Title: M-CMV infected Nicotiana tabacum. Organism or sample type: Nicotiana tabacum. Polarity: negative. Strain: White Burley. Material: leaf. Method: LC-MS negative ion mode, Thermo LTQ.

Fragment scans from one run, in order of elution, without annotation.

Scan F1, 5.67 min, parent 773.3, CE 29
peak 277.2 I=100
peak 513.2 I=11

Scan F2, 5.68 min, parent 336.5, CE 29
peak 96.8 I=13
peak 163.0 I=11
peak 178.8 I=6
peak 265.3 I=8
peak 273.4 I=10
peak 277.3 I=9
peak 286.3 I=17
peak 290.4 I=15
peak 291.4 I=20
peak 293.5 I=25
peak 304.3 I=10
peak 305.2 I=21
peak 315.3 I=91
peak 317.2 I=100
peak 318.2 I=65
peak 319.3 I=77
peak 320.2 I=58
peak 322.5 I=8

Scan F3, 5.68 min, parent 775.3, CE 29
peak 277.2 I=100
peak 278.2 I=12
peak 513.1 I=10

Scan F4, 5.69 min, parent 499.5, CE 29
peak 187.0 I=17
peak 243.1 I=49
peak 255.2 I=100
peak 256.2 I=13
peak 261.1 I=80
peak 262.2 I=6

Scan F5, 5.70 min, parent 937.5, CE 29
peak 555.2 I=42
peak 628.3 I=5
peak 905.5 I=6
peak 907.6 I=100
peak 908.6 I=28

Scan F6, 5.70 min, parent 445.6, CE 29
peak 191.1 I=12
peak 295.3 I=6
peak 313.3 I=100
peak 314.3 I=16
peak 331.2 I=21
peak 332.3 I=4
peak 415.4 I=42
peak 416.4 I=10
peak 427.5 I=16

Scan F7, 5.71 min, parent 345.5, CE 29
peak 313.3 I=100
peak 314.2 I=23
peak 331.2 I=29
peak 332.3 I=9

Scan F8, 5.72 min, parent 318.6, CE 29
peak 285.3 I=5
peak 297.5 I=20
peak 298.5 I=100
peak 299.5 I=18
peak 318.7 I=74

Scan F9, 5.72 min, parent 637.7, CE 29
peak 317.8 I=12
peak 318.5 I=100
peak 319.5 I=5
peak 505.4 I=5

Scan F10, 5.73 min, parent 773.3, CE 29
peak 277.3 I=100
peak 513.2 I=10

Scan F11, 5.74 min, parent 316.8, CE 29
peak 285.3 I=8
peak 289.2 I=5
peak 293.4 I=4
peak 296.9 I=41
peak 297.5 I=100
peak 298.4 I=10
peak 303.3 I=5
peak 316.7 I=26

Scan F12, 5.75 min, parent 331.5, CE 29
peak 313.2 I=100
peak 314.3 I=23
peak 331.3 I=27

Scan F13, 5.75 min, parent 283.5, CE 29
peak 239.3 I=2
peak 265.3 I=52
peak 266.2 I=8
peak 283.2 I=100

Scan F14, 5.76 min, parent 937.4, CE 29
peak 555.2 I=26
peak 628.3 I=5
peak 907.6 I=100

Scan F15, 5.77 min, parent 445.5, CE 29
peak 190.9 I=13
peak 295.2 I=5
peak 313.3 I=100
peak 314.3 I=22
peak 331.3 I=20
peak 332.4 I=5
peak 415.4 I=41
peak 416.4 I=14
peak 427.3 I=14
peak 428.4 I=6

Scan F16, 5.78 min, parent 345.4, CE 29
peak 313.3 I=100
peak 314.3 I=23
peak 331.4 I=30
peak 332.3 I=8

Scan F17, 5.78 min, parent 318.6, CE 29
peak 220.1 I=5
peak 234.9 I=9
peak 247.3 I=12
peak 275.2 I=8
peak 285.1 I=84
peak 286.1 I=23
peak 297.7 I=29
peak 298.5 I=100
peak 299.4 I=9
peak 301.2 I=12
peak 303.3 I=32
peak 304.0 I=10
peak 318.4 I=83

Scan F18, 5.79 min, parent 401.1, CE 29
peak 151.1 I=27
peak 256.2 I=41
peak 257.3 I=38
peak 269.1 I=24
peak 280.2 I=42
peak 283.4 I=100
peak 311.4 I=27
peak 326.1 I=28
peak 327.4 I=74
peak 356.4 I=32
peak 357.5 I=37
peak 358.4 I=50
peak 373.3 I=38
peak 374.3 I=38
peak 382.5 I=24
peak 384.2 I=32
peak 386.1 I=36
peak 400.8 I=78

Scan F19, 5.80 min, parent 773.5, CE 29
peak 277.2 I=100
peak 513.1 I=10
peak 641.6 I=11

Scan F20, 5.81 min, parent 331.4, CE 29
peak 313.3 I=100
peak 314.3 I=21
peak 331.3 I=27

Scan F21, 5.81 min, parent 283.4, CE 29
peak 238.3 I=3
peak 239.3 I=6
peak 265.2 I=65
peak 266.2 I=8
peak 283.2 I=100

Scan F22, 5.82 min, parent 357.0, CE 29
peak 295.2 I=18
peak 313.3 I=100
peak 314.3 I=24
peak 331.4 I=16
peak 332.4 I=5
peak 357.2 I=8

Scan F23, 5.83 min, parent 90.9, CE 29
peak 58.9 I=1
peak 70.8 I=1
peak 88.9 I=2
peak 90.7 I=100

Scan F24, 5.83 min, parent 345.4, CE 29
peak 313.3 I=100
peak 314.2 I=22
peak 331.2 I=32
peak 332.3 I=8

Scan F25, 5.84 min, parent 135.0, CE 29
peak 90.7 I=100
peak 134.9 I=10

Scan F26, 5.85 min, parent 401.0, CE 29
peak 151.0 I=20
peak 190.9 I=18
peak 269.0 I=27
peak 280.2 I=27
peak 283.2 I=100
peak 311.5 I=58
peak 330.4 I=19
peak 339.5 I=28
peak 344.4 I=16
peak 345.5 I=21
peak 355.5 I=33
peak 356.5 I=86
peak 357.4 I=33
peak 369.3 I=52
peak 382.7 I=52
peak 383.5 I=52
peak 385.6 I=47
peak 386.5 I=42

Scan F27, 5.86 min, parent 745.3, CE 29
peak 249.1 I=47
peak 277.2 I=100
peak 485.1 I=6
peak 507.3 I=12
peak 513.2 I=9

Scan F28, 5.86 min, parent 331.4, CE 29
peak 313.2 I=100
peak 314.2 I=25
peak 331.2 I=27

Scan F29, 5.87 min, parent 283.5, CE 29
peak 265.2 I=98
peak 266.3 I=21
peak 283.4 I=100

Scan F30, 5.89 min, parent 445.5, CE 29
peak 191.0 I=12
peak 295.3 I=6
peak 313.2 I=100
peak 314.3 I=22
peak 331.3 I=20
peak 332.3 I=5
peak 415.4 I=39
peak 416.4 I=14
peak 427.4 I=15
peak 428.4 I=5

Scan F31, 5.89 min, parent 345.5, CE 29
peak 313.4 I=100
peak 314.4 I=22
peak 331.3 I=30
peak 332.5 I=7

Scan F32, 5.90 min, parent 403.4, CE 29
peak 148.8 I=12
peak 313.3 I=82
peak 314.4 I=16
peak 331.4 I=17
peak 387.3 I=100
peak 388.2 I=33

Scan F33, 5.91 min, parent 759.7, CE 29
peak 627.7 I=100
peak 628.7 I=39

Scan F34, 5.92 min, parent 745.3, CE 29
peak 249.1 I=47
peak 277.2 I=92
peak 279.2 I=6
peak 485.2 I=6
peak 507.4 I=100
peak 508.3 I=26
peak 513.2 I=9
peak 743.8 I=6

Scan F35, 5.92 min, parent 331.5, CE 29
peak 313.3 I=100
peak 314.3 I=25
peak 331.4 I=28

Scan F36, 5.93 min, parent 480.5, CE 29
peak 409.2 I=100
peak 410.4 I=14
peak 423.7 I=12
peak 424.3 I=58
peak 425.3 I=16

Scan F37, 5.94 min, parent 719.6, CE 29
peak 255.2 I=6
peak 483.4 I=100
peak 484.4 I=12
peak 627.6 I=32
peak 628.7 I=39
peak 629.7 I=13
peak 702.8 I=5

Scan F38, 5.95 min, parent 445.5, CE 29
peak 191.0 I=11
peak 295.3 I=5
peak 313.3 I=100
peak 314.3 I=22
peak 331.3 I=20
peak 332.4 I=5
peak 415.4 I=40
peak 416.4 I=13
peak 427.5 I=14
peak 428.5 I=5

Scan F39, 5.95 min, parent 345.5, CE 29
peak 313.3 I=100
peak 314.3 I=22
peak 331.3 I=29
peak 332.3 I=8

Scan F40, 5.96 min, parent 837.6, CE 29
peak 559.4 I=100
peak 560.4 I=23

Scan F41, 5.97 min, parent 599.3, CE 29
peak 299.1 I=6
peak 523.5 I=4
peak 541.5 I=100
peak 581.3 I=75

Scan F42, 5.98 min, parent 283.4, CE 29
peak 113.9 I=5
peak 151.0 I=12
peak 162.8 I=5
peak 179.1 I=5
peak 182.6 I=6
peak 209.2 I=12
peak 212.2 I=22
peak 220.8 I=8
peak 222.9 I=9
peak 238.1 I=14
peak 239.2 I=51
peak 251.1 I=9
peak 253.5 I=6
peak 255.2 I=5
peak 264.3 I=18
peak 265.2 I=100
peak 266.4 I=17
peak 283.3 I=76

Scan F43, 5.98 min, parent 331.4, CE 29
peak 313.3 I=100
peak 314.3 I=23
peak 331.2 I=27

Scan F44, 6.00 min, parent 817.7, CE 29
peak 537.3 I=100
peak 538.3 I=28
peak 559.4 I=4
peak 560.6 I=6
peak 561.4 I=73
peak 562.4 I=20
peak 579.5 I=7

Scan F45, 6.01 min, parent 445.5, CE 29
peak 191.0 I=12
peak 295.3 I=5
peak 313.3 I=100
peak 314.2 I=22
peak 331.2 I=20
peak 332.4 I=5
peak 415.4 I=39
peak 416.5 I=13
peak 427.4 I=14
peak 428.5 I=5

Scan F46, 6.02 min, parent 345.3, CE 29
peak 313.4 I=100
peak 314.3 I=18
peak 331.2 I=29
peak 332.4 I=9

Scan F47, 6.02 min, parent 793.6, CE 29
peak 225.0 I=4
peak 537.4 I=100
peak 538.4 I=25
peak 700.6 I=5
peak 701.7 I=16
peak 702.7 I=5

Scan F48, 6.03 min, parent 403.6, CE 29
peak 148.9 I=10
peak 313.3 I=76
peak 314.4 I=16
peak 331.3 I=16
peak 387.3 I=100
peak 388.4 I=30

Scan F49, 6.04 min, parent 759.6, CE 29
peak 627.7 I=100
peak 628.6 I=33

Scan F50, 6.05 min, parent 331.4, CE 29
peak 313.3 I=100
peak 314.2 I=24
peak 331.2 I=28

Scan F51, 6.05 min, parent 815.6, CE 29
peak 537.3 I=100
peak 538.4 I=23
peak 559.4 I=69
peak 560.4 I=16

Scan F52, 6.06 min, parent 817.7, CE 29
peak 537.3 I=100
peak 538.4 I=42
peak 539.4 I=12
peak 559.4 I=32
peak 560.5 I=25
peak 561.4 I=67
peak 562.5 I=18
peak 815.6 I=7

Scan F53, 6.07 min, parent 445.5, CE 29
peak 191.0 I=12
peak 295.4 I=4
peak 313.3 I=100
peak 314.3 I=20
peak 331.3 I=19
peak 332.4 I=4
peak 415.3 I=37
peak 416.4 I=13
peak 427.5 I=14
peak 428.5 I=5

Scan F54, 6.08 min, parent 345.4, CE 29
peak 313.3 I=100
peak 314.3 I=24
peak 331.4 I=30
peak 332.4 I=8

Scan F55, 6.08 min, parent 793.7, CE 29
peak 537.3 I=100
peak 538.3 I=25
peak 555.2 I=5
peak 701.7 I=10

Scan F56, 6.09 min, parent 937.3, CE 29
peak 540.3 I=9
peak 555.3 I=90
peak 627.2 I=5
peak 907.6 I=100

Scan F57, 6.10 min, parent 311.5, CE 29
peak 139.0 I=6
peak 171.1 I=8
peak 182.9 I=28
peak 183.8 I=9
peak 196.8 I=6
peak 197.8 I=5
peak 209.1 I=4
peak 225.1 I=4
peak 248.0 I=4
peak 249.0 I=7
peak 267.3 I=6
peak 268.4 I=5
peak 292.3 I=8
peak 293.3 I=100
peak 294.3 I=20
peak 311.3 I=82

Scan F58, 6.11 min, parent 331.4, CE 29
peak 313.2 I=100
peak 314.2 I=26
peak 331.2 I=27

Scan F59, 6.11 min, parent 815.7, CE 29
peak 537.3 I=85
peak 538.5 I=19
peak 559.4 I=100
peak 560.4 I=25

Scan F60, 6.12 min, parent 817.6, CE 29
peak 537.4 I=83
peak 538.4 I=26
peak 539.4 I=10
peak 559.3 I=100
peak 560.3 I=38
peak 561.3 I=17
peak 562.3 I=4
peak 815.6 I=17

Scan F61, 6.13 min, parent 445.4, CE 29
peak 177.0 I=5
peak 191.0 I=13
peak 295.4 I=5
peak 313.3 I=100
peak 314.4 I=20
peak 331.4 I=22
peak 332.3 I=4
peak 415.4 I=40
peak 416.4 I=12
peak 427.5 I=14
peak 428.5 I=5

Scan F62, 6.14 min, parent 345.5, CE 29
peak 313.2 I=100
peak 314.3 I=22
peak 331.3 I=29
peak 332.4 I=8

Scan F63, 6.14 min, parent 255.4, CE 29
peak 195.1 I=7
peak 210.1 I=5
peak 211.2 I=11
peak 224.0 I=6
peak 226.3 I=10
peak 237.1 I=100
peak 238.2 I=25

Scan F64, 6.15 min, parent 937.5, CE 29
peak 540.3 I=8
peak 555.2 I=100
peak 627.4 I=5
peak 907.5 I=88
peak 908.6 I=11

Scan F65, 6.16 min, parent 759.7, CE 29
peak 627.7 I=100
peak 628.6 I=40

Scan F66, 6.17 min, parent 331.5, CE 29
peak 313.2 I=100
peak 314.3 I=24
peak 331.3 I=26

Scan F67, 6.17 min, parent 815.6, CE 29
peak 537.4 I=58
peak 538.4 I=13
peak 559.3 I=100
peak 560.3 I=26

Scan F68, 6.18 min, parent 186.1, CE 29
peak 90.8 I=17
peak 91.7 I=30
peak 92.9 I=24
peak 115.9 I=16
peak 116.9 I=13
peak 121.7 I=15
peak 122.9 I=18
peak 123.8 I=62
peak 124.9 I=27
peak 140.9 I=13
peak 145.9 I=17
peak 147.0 I=48
peak 147.9 I=44
peak 148.9 I=15
peak 155.0 I=12
peak 166.0 I=39
peak 166.9 I=100
peak 168.1 I=44

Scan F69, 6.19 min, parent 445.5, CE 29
peak 191.0 I=12
peak 295.3 I=6
peak 313.4 I=100
peak 314.3 I=21
peak 331.3 I=22
peak 332.4 I=5
peak 415.5 I=41
peak 416.4 I=13
peak 427.4 I=14
peak 428.5 I=6

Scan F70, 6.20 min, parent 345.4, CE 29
peak 313.3 I=100
peak 314.3 I=22
peak 331.4 I=29
peak 332.3 I=8

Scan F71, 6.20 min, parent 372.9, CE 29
peak 341.4 I=100
peak 342.5 I=6
peak 355.3 I=10
peak 359.4 I=33
peak 360.5 I=4

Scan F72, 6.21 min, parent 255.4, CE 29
peak 237.1 I=8
peak 238.2 I=1
peak 255.2 I=100

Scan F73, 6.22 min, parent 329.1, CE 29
peak 230.2 I=5
peak 255.0 I=25
peak 297.3 I=7
peak 310.3 I=8
peak 311.2 I=100
peak 312.3 I=21
peak 329.2 I=6

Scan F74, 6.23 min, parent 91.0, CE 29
peak 59.0 I=1
peak 71.0 I=2
peak 89.0 I=2
peak 90.8 I=100
